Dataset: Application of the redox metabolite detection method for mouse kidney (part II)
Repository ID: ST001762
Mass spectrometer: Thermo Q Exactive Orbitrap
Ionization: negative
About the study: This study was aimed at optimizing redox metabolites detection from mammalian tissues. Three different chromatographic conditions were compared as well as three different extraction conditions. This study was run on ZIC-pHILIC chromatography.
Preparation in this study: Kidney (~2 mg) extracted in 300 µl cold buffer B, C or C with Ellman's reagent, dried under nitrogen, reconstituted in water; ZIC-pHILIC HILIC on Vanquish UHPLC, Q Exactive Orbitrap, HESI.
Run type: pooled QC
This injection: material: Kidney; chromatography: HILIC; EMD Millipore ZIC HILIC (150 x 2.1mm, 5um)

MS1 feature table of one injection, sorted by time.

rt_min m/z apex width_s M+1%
3.07 284.956 8.0e4 31 -
3.07 100.040 6.9e4 13 -
3.07 122.025 6.0e4 13 -
3.07 320.896 5.7e4 23 -
3.07 139.040 5.4e4 6 -
3.07 225.150 5.1e4 4 -
3.07 234.158 5.1e4 6 -
3.10 172.958 5.3e5 37 -
3.10 105.936 4.7e5 86 -
3.10 114.936 3.5e5 56 -
3.10 232.924 2.5e5 4 -
3.10 307.959 2.0e5 28 -
3.10 188.939 1.9e5 55 -
3.10 224.978 1.9e5 24 -
3.10 138.941 1.9e5 44 -
3.10 290.979 1.7e5 17 19
3.10 196.867 1.4e5 24 -
3.10 174.041 1.4e5 16 -
3.10 244.906 1.2e5 23 -
3.10 179.992 1.1e5 44 -
3.10 468.953 1.0e5 19 25
3.10 133.994 8.6e4 28 -
3.10 214.833 8.0e4 12 -
3.10 121.983 7.9e4 44 -
3.10 165.997 7.7e4 40 -
3.10 205.035 7.0e4 34 -
3.10 212.835 7.0e4 13 -
3.10 154.947 6.9e4 19 -
3.10 205.832 6.8e4 12 -
3.10 868.571 6.6e4 7 -
3.10 394.965 6.3e4 4 -
3.10 203.834 6.1e4 24 -
3.10 253.144 5.7e4 7 -
3.10 292.192 4.8e4 12 -
3.10 230.997 4.8e4 4 -
3.10 223.798 4.7e4 10 -
3.12 195.003 1.0e5 59 -
3.12 98.025 8.6e4 47 -
3.12 298.914 7.8e4 12 8
3.12 262.974 7.1e4 31 -
3.12 154.015 7.0e4 16 -
3.12 113.024 6.5e4 10 -
3.12 116.080 6.5e4 25 -
3.15 228.932 1.2e5 19 -
3.15 150.002 8.2e4 33 -
3.15 152.971 6.8e4 13 -
3.15 111.045 6.8e4 33 -
3.15 161.046 6.5e4 19 -
3.15 127.015 6.4e4 13 -
3.15 182.009 5.2e4 15 -
3.17 129.019 4.0e5 34 -
3.17 125.036 3.0e5 12 -
3.17 396.999 1.5e5 23 16
3.17 167.989 1.4e5 15 -
3.17 465.072 1.3e5 9 -
3.17 148.987 8.3e4 13 -
3.17 96.999 6.1e4 12 -
3.17 241.083 5.2e4 7 -
3.19 260.150 5.1e4 18 -
3.20 161.989 3.9e5 72 -
3.20 122.967 3.4e5 71 -
3.20 367.970 2.1e5 14 20
3.20 140.978 1.6e5 55 -
3.20 460.904 1.5e5 18 22
3.20 203.050 1.4e5 16 -
3.20 448.966 1.3e5 25 18
3.20 99.009 1.2e5 13 -
3.20 250.152 1.0e5 10 -
3.20 92.022 7.2e4 18 -
3.20 173.082 6.8e4 13 -
3.20 116.035 5.9e4 10 -
3.20 170.001 5.5e4 6 -
3.22 319.969 4.0e5 15 -
3.22 215.020 3.4e5 12 -
3.22 459.912 1.6e5 19 -
3.22 105.056 6.9e4 15 -
3.22 327.072 6.5e4 15 -
3.22 265.163 6.4e4 4 -
3.22 126.056 5.8e4 6 -
3.25 396.947 3.3e5 16 -
3.25 122.044 1.5e5 13 -
3.25 128.035 1.3e5 56 -
3.25 188.002 1.1e5 7 -
3.25 150.986 1.1e5 21 -
3.25 275.987 9.8e4 17 -
3.25 255.032 9.1e4 4 -
3.25 459.327 8.5e4 4 -
3.25 158.082 8.0e4 6 -
3.25 405.196 7.9e4 17 -
3.25 276.980 7.6e4 12 -
3.25 166.957 7.0e4 9 -
3.25 125.061 6.8e4 7 -
3.25 172.142 6.0e4 6 -
3.25 220.936 5.4e4 6 -
3.27 411.964 1.9e5 11 -
3.27 146.028 4.3e5 16 -
3.27 179.989 1.7e5 70 -
3.27 176.039 1.5e5 13 -
3.27 412.955 1.3e5 7 -
3.27 131.035 1.1e5 28 -
